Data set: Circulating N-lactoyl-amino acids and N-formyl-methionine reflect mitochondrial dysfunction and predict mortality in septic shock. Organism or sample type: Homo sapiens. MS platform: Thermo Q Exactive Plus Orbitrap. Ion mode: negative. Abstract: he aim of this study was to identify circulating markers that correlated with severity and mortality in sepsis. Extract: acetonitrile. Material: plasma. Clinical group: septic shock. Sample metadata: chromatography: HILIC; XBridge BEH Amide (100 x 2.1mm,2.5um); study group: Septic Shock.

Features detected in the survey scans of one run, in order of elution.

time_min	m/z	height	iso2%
3.24	179.048	4.8e5	-
3.24	135.895	3.8e5	-
3.24	159.030	3.2e5	-
3.24	240.046	3.2e5	-
3.24	171.008	3.0e5	-
3.24	283.067	2.5e5	-
3.24	271.155	2.4e5	-
3.24	169.834	2.3e5	-
3.24	269.140	2.2e5	-
3.24	148.040	2.1e5	-
3.24	286.925	2.0e5	-
3.24	167.837	1.8e5	-
3.24	180.013	1.7e5	-
3.24	215.014	1.7e5	-
3.24	333.061	1.6e5	-
3.24	200.093	1.4e5	-
3.24	132.045	1.4e5	-
3.24	344.157	1.4e5	-
3.24	223.080	1.3e5	-
3.24	329.152	9.9e4	-
3.24	295.076	9.6e4	-
3.24	354.927	9.4e4	-
3.26	181.134	6.0e5	-
3.26	110.036	2.4e5	-
3.26	215.092	2.3e5	-
3.26	123.902	2.0e5	-
3.26	177.041	1.7e5	-
3.26	166.861	1.2e5	-
3.26	213.040	1.2e5	-
3.26	282.033	1.0e5	-
3.26	227.129	9.8e4	-
3.26	309.055	9.6e4	-
3.26	206.082	9.3e4	-
3.26	398.105	8.3e4	-
3.26	269.176	6.6e4	-
3.28	136.892	9.5e5	-
3.28	152.884	7.6e5	-
3.28	180.970	6.8e5	-
3.28	213.017	4.7e5	-
3.28	257.078	3.1e5	-
3.28	208.845	2.8e5	-
3.28	329.161	2.8e5	-
3.28	149.072	2.2e5	-
3.28	389.182	2.0e5	-
3.28	349.033	1.8e5	-
3.28	92.051	1.6e5	-
3.28	291.075	1.6e5	-
3.28	411.203	1.4e5	-
3.28	195.103	1.2e5	-
3.28	371.104	1.1e5	-
3.28	289.003	1.0e5	-
3.30	96.970	1.4e6	-
3.30	277.083	1.3e6	-
3.30	222.077	1.1e6	-
3.30	270.044	1.0e6	-
3.30	268.801	5.7e5	-
3.30	98.967	5.5e5	-
3.30	210.041	5.1e5	-
3.30	266.804	3.7e5	-
3.30	299.045	3.2e5	-
3.30	229.038	2.8e5	-
3.30	334.118	2.8e5	-
3.30	154.881	2.7e5	-
3.30	294.110	2.4e5	-
3.30	284.775	2.0e5	-
3.30	365.137	1.8e5	-
3.30	112.035	1.3e5	-
3.30	287.132	1.2e5	-
3.30	507.797	1.2e5	-
3.30	281.176	1.2e5	-
3.30	476.183	1.1e5	-
3.30	204.066	1.1e5	-
3.30	187.025	1.0e5	-
3.30	182.032	1.0e5	-
3.30	238.072	1.0e5	-
3.30	167.002	8.9e4	-
3.30	245.061	8.5e4	-
3.30	161.009	8.3e4	-
3.30	109.029	8.1e4	-
3.32	371.094	1.3e6	-
3.32	197.068	1.2e6	-
3.32	248.096	1.2e6	74
3.32	159.103	1.1e6	-
3.32	291.112	1.1e6	40
3.32	363.109	8.9e5	-
3.32	311.071	8.5e5	-
3.32	150.887	8.0e5	-
3.32	281.070	6.7e5	-
3.32	182.028	6.1e5	-
3.32	263.063	5.4e5	-
3.32	72.993	5.3e5	-
3.32	540.773	5.0e5	-
3.32	160.842	4.9e5	-
3.32	286.052	4.6e5	-
3.32	270.798	4.5e5	-
3.32	225.065	4.2e5	-
3.32	210.842	4.1e5	-
3.32	307.118	3.5e5	-
3.32	110.899	3.5e5	-
3.32	292.132	2.7e5	-
